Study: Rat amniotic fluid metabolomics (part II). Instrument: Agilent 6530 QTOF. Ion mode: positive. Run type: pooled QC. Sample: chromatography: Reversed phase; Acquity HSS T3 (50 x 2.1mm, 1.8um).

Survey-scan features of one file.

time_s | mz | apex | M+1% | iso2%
148 | 484.593 | 2.4e3 | 46 | -
148 | 564.132 | 2.1e3 | 57 | -
148 | 594.107 | 1.9e3 | - | -
148 | 562.160 | 1.9e3 | - | -
149 | 578.132 | 1.1e4 | 35 | 10
149 | 759.185 | 3.9e3 | 48 | -
149 | 737.201 | 3.1e3 | 43 | -
149 | 93.039 | 2.5e3 | - | -
149 | 685.262 | 2.5e3 | 51 | -
149 | 758.184 | 2.3e3 | - | -
149 | 104.026 | 1.9e3 | - | -
150 | 298.079 | 4.1e3 | - | -
150 | 123.002 | 1.9e3 | - | -
151 | 320.062 | 6.6e3 | - | -
151 | 237.052 | 5.8e3 | - | -
151 | 147.077 | 2.6e3 | - | -
151 | 239.047 | 2.6e3 | - | -
152 | 182.950 | 4.4e3 | - | -
158 | 305.083 | 4.0e3 | - | -
158 | 97.967 | 3.2e3 | - | -
158 | 202.141 | 3.2e3 | - | -
159 | 118.086 | 6.0e3 | 13 | -
160 | 72.081 | 3.6e3 | - | -
161 | 195.111 | 2.4e3 | - | -
161 | 147.111 | 2.0e3 | - | -
161 | 142.965 | 3.8e3 | - | -
162 | 86.097 | 7.9e3 | - | -
162 | 182.985 | 5.2e3 | - | -
163 | 221.090 | 2.4e3 | - | -
164 | 145.041 | 2.0e3 | - | -
164 | 128.069 | 1.9e3 | - | -
164 | 265.080 | 9.7e3 | 13 | -
164 | 127.049 | 8.2e3 | - | -
164 | 161.539 | 4.8e3 | - | -
164 | 140.068 | 2.5e3 | - | -
165 | 254.136 | 2.6e3 | - | -
166 | 168.063 | 7.7e3 | - | -
167 | 157.083 | 3.3e3 | - | -
167 | 145.044 | 2.0e3 | - | -
167 | 227.655 | 8.0e3 | - | -
168 | 250.094 | 7.4e3 | - | -
168 | 211.106 | 2.6e3 | - | -
168 | 169.096 | 6.6e3 | 14 | -
168 | 126.982 | 4.9e3 | - | -
168 | 170.989 | 1.9e3 | - | -
169 | 199.107 | 5.3e3 | 16 | -
169 | 129.979 | 2.3e3 | - | -
169 | 158.003 | 5.4e3 | - | -
169 | 228.156 | 2.2e3 | - | -
170 | 221.091 | 3.4e3 | - | -
170 | 328.139 | 7.1e3 | 20 | -
170 | 178.121 | 2.3e3 | - | -
170 | 151.036 | 2.0e3 | - | -
171 | 144.987 | 2.0e3 | - | -
172 | 61.009 | 2.6e3 | - | -
173 | 143.995 | 2.1e3 | - | -
173 | 184.990 | 1.9e3 | - | -
174 | 189.125 | 2.2e3 | - | -
175 | 267.080 | 3.2e3 | - | -
175 | 97.971 | 2.9e3 | - | -
176 | 187.040 | 3.6e3 | - | -
176 | 211.563 | 2.6e3 | - | -
177 | 315.064 | 1.9e3 | - | -
177 | 130.039 | 6.2e3 | - | -
178 | 244.105 | 4.4e3 | - | -
178 | 259.071 | 2.1e3 | - | -
179 | 326.146 | 2.4e3 | - | -
180 | 188.569 | 3.3e3 | - | -
180 | 283.123 | 6.5e3 | - | -
183 | 126.981 | 4.5e3 | - | -
184 | 171.063 | 4.4e3 | - | -
184 | 178.121 | 2.0e3 | - | -
184 | 261.142 | 1.9e3 | - | -
187 | 419.183 | 3.3e3 | 26 | -
187 | 147.112 | 2.1e3 | - | -
188 | 146.118 | 8.2e3 | - | -
188 | 100.113 | 2.9e3 | - | -
188 | 492.139 | 2.2e3 | - | -
189 | 158.030 | 3.4e3 | - | -
190 | 484.200 | 2.1e3 | - | -
190 | 120.079 | 1.9e3 | - | -
192 | 155.117 | 2.6e3 | - | -
193 | 279.084 | 2.5e3 | - | -
194 | 259.072 | 4.3e3 | - | -
194 | 520.176 | 4.3e3 | 24 | -
194 | 151.047 | 2.6e3 | - | -
195 | 150.552 | 9.1e3 | - | -
195 | 264.083 | 5.7e3 | - | -
195 | 158.033 | 3.8e3 | 18 | -
195 | 384.116 | 1.1e4 | 17 | -
195 | 142.063 | 2.1e3 | - | -
196 | 299.092 | 6.8e3 | 15 | -
196 | 740.250 | 2.5e3 | 36 | 22
196 | 134.062 | 2.4e3 | - | -
196 | 274.039 | 2.0e3 | - | -
196 | 493.148 | 9.1e3 | 24 | 23
196 | 90.055 | 8.9e3 | 7 | -
196 | 499.159 | 7.0e3 | 25 | 10
196 | 492.141 | 6.9e3 | - | -
196 | 696.286 | 5.2e3 | 35 | 10
196 | 290.082 | 4.7e3 | 15 | -
196 | 315.063 | 4.7e3 | - | -
196 | 120.531 | 4.5e3 | - | -
196 | 319.037 | 3.9e3 | - | -
196 | 184.097 | 3.4e3 | - | -
196 | 481.171 | 3.4e3 | 24 | -
196 | 247.080 | 2.7e3 | 47 | -
196 | 718.266 | 2.5e3 | - | -
196 | 367.620 | 2.4e3 | - | -
196 | 231.102 | 2.1e3 | 39 | -
196 | 115.539 | 2.0e3 | - | -
197 | 734.233 | 4.5e3 | 37 | 13
197 | 241.089 | 2.0e3 | - | -
197 | 111.526 | 5.2e3 | - | -
197 | 152.047 | 2.0e3 | - | -
199 | 359.191 | 4.0e3 | - | -
200 | 301.065 | 5.6e3 | - | -
200 | 182.078 | 1.9e3 | - | -
201 | 151.040 | 2.1e3 | - | -
202 | 279.134 | 4.6e3 | - | -
202 | 126.982 | 5.4e3 | - | -
202 | 97.970 | 3.2e3 | - | -
202 | 178.123 | 2.1e3 | - | -
204 | 219.054 | 4.0e3 | - | -
204 | 142.966 | 3.8e3 | - | -
204 | 158.994 | 1.9e3 | - | -
205 | 59.050 | 2.5e3 | - | -
205 | 130.002 | 1.9e3 | - | -
206 | 100.112 | 7.7e3 | 10 | -
206 | 147.118 | 2.7e3 | - | -
208 | 144.000 | 2.4e3 | - | -
208 | 116.029 | 2.0e3 | - | -
208 | 61.008 | 3.3e3 | - | -
208 | 193.094 | 2.3e3 | - | -
209 | 203.027 | 2.9e3 | - | -
210 | 175.118 | 1.9e3 | - | -
211 | 278.058 | 3.8e3 | - | -
211 | 256.075 | 4.4e3 | - | -
212 | 217.105 | 1.1e4 | 15 | -
212 | 142.064 | 1.9e3 | - | -
213 | 243.054 | 5.5e3 | 21 | -
213 | 433.164 | 5.4e3 | 28 | -
213 | 197.130 | 4.6e3 | 18 | -
213 | 131.065 | 3.3e3 | - | -
213 | 145.076 | 3.1e3 | - | -
213 | 195.122 | 2.5e3 | - | -
214 | 197.127 | 5.0e3 | 17 | -
214 | 447.136 | 4.6e3 | 32 | 76
214 | 133.081 | 4.4e3 | - | -
214 | 196.098 | 2.6e3 | - | -
214 | 132.090 | 1.1e4 | - | -
214 | 413.178 | 9.5e3 | 31 | -
214 | 289.050 | 9.5e3 | 18 | 36
214 | 130.066 | 6.5e3 | - | -
214 | 651.224 | 5.3e3 | 51 | -
214 | 118.078 | 4.4e3 | - | -
214 | 143.071 | 3.5e3 | - | -
214 | 160.091 | 3.2e3 | - | -
214 | 247.129 | 2.7e3 | - | -
214 | 122.030 | 2.2e3 | - | -
214 | 142.539 | 2.1e3 | - | -
215 | 161.086 | 7.2e3 | - | -
215 | 144.080 | 6.9e3 | - | -
215 | 653.219 | 6.9e3 | 44 | 47
215 | 147.060 | 6.4e3 | 15 | -
215 | 170.060 | 2.7e3 | - | -
215 | 221.099 | 1.9e3 | - | -
215 | 431.170 | 6.6e3 | 33 | -
215 | 230.076 | 3.5e3 | - | -
216 | 245.048 | 2.2e3 | - | -
218 | 384.116 | 1.1e4 | 22 | -
218 | 334.114 | 8.2e3 | 15 | -
218 | 312.131 | 6.2e3 | - | -
218 | 96.962 | 2.2e3 | - | -
218 | 175.117 | 2.0e3 | - | -
219 | 143.995 | 2.1e3 | - | -
221 | 158.996 | 2.0e3 | - | -
222 | 201.044 | 7.3e3 | 13 | 11
222 | 367.151 | 2.0e3 | 28 | -
223 | 181.084 | 2.2e3 | - | -
223 | 89.531 | 8.3e3 | - | -
223 | 144.000 | 2.1e3 | - | -
224 | 98.537 | 3.1e3 | - | -
224 | 158.994 | 2.4e3 | - | -
225 | 197.128 | 3.0e3 | - | -
225 | 215.096 | 1.1e4 | 18 | -
226 | 59.050 | 5.0e3 | - | -
226 | 219.054 | 7.9e3 | 13 | -
226 | 107.541 | 2.7e3 | - | -
228 | 111.010 | 1.9e3 | - | -
229 | 131.523 | 2.9e3 | - | -
231 | 127.033 | 2.2e3 | - | -
232 | 461.214 | 3.9e3 | - | -
232 | 136.059 | 3.3e3 | - | -
232 | 376.196 | 3.4e3 | 20 | -
233 | 185.128 | 4.9e3 | - | -
234 | 272.138 | 2.0e3 | - | -
235 | 153.138 | 3.8e3 | - | -
236 | 234.079 | 1.9e3 | - | -
236 | 184.993 | 2.0e3 | - | -
